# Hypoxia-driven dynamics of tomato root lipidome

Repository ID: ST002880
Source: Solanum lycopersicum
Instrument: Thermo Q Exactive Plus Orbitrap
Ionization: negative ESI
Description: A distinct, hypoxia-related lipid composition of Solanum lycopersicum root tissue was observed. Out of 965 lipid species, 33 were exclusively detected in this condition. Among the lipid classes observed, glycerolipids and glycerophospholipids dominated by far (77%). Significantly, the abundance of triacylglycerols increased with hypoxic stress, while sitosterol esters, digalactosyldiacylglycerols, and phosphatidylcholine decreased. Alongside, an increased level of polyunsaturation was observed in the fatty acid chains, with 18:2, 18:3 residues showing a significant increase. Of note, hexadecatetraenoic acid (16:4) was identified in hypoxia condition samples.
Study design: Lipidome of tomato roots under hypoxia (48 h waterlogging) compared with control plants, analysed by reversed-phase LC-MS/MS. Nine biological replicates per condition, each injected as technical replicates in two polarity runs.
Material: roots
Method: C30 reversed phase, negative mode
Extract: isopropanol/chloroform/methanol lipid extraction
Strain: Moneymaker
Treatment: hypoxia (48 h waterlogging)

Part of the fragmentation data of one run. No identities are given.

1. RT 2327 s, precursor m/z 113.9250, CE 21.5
**main peaks (over 25%)** 113.925
**other peaks (up to 25%)** 68.994	69.998	97.930

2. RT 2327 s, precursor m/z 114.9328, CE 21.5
**main peaks (over 25%)** 99.924	114.933
**other peaks (up to 25%)** 68.994	97.930

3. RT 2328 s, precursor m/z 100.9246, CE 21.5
**main peaks (over 25%)** 99.924	100.932
**other peaks (up to 25%)** 100.899	100.925	100.962

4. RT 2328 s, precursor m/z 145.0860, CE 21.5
**main peaks (over 25%)** 100.932	115.919
**other peaks (up to 25%)** 70.989	70.993	83.049	99.924	101.059	101.932	116.919	116.927

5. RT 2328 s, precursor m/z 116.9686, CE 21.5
**main peaks (over 25%)** 99.924
**other peaks (up to 25%)** 100.925	116.968

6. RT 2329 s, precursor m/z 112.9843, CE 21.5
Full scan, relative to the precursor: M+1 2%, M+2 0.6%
**main peaks (over 25%)** 68.994
**other peaks (up to 25%)** 112.984

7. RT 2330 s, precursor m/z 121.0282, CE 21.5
**main peaks (over 25%)** 121.028
**other peaks (up to 25%)** 94.028	118.044

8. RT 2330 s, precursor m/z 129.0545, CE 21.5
**main peaks (over 25%)** 85.028	99.924	129.055
**other peaks (up to 25%)** 109.106

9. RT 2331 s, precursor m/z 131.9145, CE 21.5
**main peaks (over 25%)** 115.919
**other peaks (up to 25%)** 99.924	100.932

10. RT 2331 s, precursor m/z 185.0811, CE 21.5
**main peaks (over 25%)** 140.899	141.091	156.894	185.081
**other peaks (up to 25%)** 68.966	99.924	113.059	116.927	123.080	125.096

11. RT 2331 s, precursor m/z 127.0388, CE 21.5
**main peaks (over 25%)** 53.011	83.049	99.007	127.038

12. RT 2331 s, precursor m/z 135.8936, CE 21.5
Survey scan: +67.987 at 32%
**main peaks (over 25%)** 135.894
**other peaks (up to 25%)** 69.095	99.925

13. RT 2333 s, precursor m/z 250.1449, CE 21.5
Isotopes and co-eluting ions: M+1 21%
**main peaks (over 25%)** 250.145
**other peaks (up to 25%)** 103.919	217.116

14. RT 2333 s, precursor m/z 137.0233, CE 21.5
**main peaks (over 25%)** 93.033	137.023
**other peaks (up to 25%)** 62.091	70.919

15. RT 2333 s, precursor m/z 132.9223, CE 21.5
**main peaks (over 25%)** 115.919
**other peaks (up to 25%)** 100.932	116.919	132.922

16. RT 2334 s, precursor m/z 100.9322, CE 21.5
**main peaks (over 25%)** 100.932
**other peaks (up to 25%)** 70.077	70.082

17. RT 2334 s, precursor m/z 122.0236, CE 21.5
**main peaks (over 25%)** 71.007	94.028	122.024
**other peaks (up to 25%)** 77.038

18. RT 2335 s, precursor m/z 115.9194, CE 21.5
**main peaks (over 25%)** 115.919
**other peaks (up to 25%)** 99.924

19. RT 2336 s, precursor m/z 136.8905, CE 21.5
**main peaks (over 25%)** 136.891
**other peaks (up to 25%)** 70.959	93.033	121.847

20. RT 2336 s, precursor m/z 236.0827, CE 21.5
**main peaks (over 25%)** 70.093	103.919	176.024	178.040
**other peaks (up to 25%)** 91.930	106.045	107.925	145.930	174.009	190.928	203.940	204.939	236.084

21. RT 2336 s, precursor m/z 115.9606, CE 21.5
**main peaks (over 25%)** 99.924
**other peaks (up to 25%)** 115.963

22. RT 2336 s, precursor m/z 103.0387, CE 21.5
**main peaks (over 25%)** 57.033	99.924	100.924	103.039
**other peaks (up to 25%)** 74.893	91.941

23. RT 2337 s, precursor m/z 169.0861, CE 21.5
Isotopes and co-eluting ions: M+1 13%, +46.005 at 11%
**main peaks (over 25%)** 125.096	169.086
**other peaks (up to 25%)** 51.951	71.049	83.049	97.065	125.060	141.092	149.126

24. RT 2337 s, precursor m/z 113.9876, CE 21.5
**main peaks (over 25%)** 68.994	69.998	97.930
**other peaks (up to 25%)** 72.022	113.988

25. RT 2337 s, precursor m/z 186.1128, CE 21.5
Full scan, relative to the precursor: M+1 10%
**main peaks (over 25%)** 125.096	186.113
**other peaks (up to 25%)** 70.990	70.994	99.924	142.897	158.892	176.101

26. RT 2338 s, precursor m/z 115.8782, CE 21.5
**main peaks (over 25%)** 99.924
**other peaks (up to 25%)** 115.878

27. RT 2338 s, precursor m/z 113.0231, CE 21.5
**main peaks (over 25%)** 68.994

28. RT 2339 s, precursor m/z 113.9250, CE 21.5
**main peaks (over 25%)** 113.925
**other peaks (up to 25%)** 68.994	69.998	97.930

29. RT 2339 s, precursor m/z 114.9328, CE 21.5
**main peaks (over 25%)** 99.924	114.933
**other peaks (up to 25%)** 68.994	97.930

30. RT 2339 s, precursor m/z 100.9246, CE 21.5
**main peaks (over 25%)** 100.925
**other peaks (up to 25%)** 71.023

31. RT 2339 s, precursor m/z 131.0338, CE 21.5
**main peaks (over 25%)** 99.924	113.925
**other peaks (up to 25%)** 75.059	85.064	87.044	88.100	92.926	98.938	131.034

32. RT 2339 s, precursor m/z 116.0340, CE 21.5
**main peaks (over 25%)** 99.924
**other peaks (up to 25%)** 71.055	100.924

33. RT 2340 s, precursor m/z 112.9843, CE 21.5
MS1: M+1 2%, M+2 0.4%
**main peaks (over 25%)** 68.994
**other peaks (up to 25%)** 112.984

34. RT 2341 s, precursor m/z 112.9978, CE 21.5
**main peaks (over 25%)** 68.994

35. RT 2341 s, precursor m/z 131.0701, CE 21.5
**main peaks (over 25%)** 99.924	113.925
**other peaks (up to 25%)** 52.003	85.064	87.044	98.938	113.023	131.070

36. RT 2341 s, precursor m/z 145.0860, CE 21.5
**main peaks (over 25%)** 100.932	115.919
**other peaks (up to 25%)** 99.924	101.059	101.932	116.919	116.927

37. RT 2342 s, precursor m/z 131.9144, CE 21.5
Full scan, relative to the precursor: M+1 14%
**main peaks (over 25%)** 115.919
**other peaks (up to 25%)** 99.924	100.932

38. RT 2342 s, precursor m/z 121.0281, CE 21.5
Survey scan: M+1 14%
**main peaks (over 25%)** 121.028
**other peaks (up to 25%)** 71.060	94.028	100.925	102.888

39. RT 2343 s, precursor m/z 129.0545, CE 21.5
**main peaks (over 25%)** 84.984	85.028	99.924
**other peaks (up to 25%)** 57.954	97.930	101.023	104.971	129.054

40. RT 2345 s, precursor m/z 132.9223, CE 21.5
**main peaks (over 25%)** 115.919
**other peaks (up to 25%)** 100.932	116.920	132.922

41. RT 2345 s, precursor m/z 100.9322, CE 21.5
**main peaks (over 25%)** 99.924	100.932
**other peaks (up to 25%)** 100.900	100.925	100.967

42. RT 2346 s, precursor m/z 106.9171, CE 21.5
**main peaks (over 25%)** 71.165	71.169	89.924	106.917
**other peaks (up to 25%)** 53.239	54.311	71.172	89.562	95.244	97.223

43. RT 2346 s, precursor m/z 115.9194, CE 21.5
**main peaks (over 25%)** 115.919
**other peaks (up to 25%)** 69.454	99.924

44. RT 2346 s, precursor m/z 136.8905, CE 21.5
**main peaks (over 25%)** 136.891
**other peaks (up to 25%)** 91.077	93.033	120.141

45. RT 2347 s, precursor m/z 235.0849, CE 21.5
**main peaks (over 25%)** 70.041	145.016	199.850
**other peaks (up to 25%)** 59.049	90.932	103.919	134.893	146.958	176.026	182.952	202.940

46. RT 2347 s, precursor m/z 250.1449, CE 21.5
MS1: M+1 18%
**main peaks (over 25%)** 250.145
**other peaks (up to 25%)** 71.008	103.919	123.945	204.979

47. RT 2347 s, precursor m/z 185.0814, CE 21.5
**main peaks (over 25%)** 140.899	141.091	156.894	185.081
**other peaks (up to 25%)** 99.925	116.927	125.096	141.055

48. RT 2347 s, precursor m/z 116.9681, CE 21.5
**main peaks (over 25%)** 99.924
**other peaks (up to 25%)** 73.028	100.924	116.971

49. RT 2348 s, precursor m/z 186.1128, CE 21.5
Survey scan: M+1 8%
**main peaks (over 25%)** 125.096	186.113
**other peaks (up to 25%)** 99.924	142.897	158.892	169.087

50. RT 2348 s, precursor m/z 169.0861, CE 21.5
**main peaks (over 25%)** 125.096	169.086
**other peaks (up to 25%)** 71.049	83.049	97.064	125.059	126.099	139.991

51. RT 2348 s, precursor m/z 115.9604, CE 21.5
**main peaks (over 25%)** 99.924
**other peaks (up to 25%)** 70.881	70.885	115.958
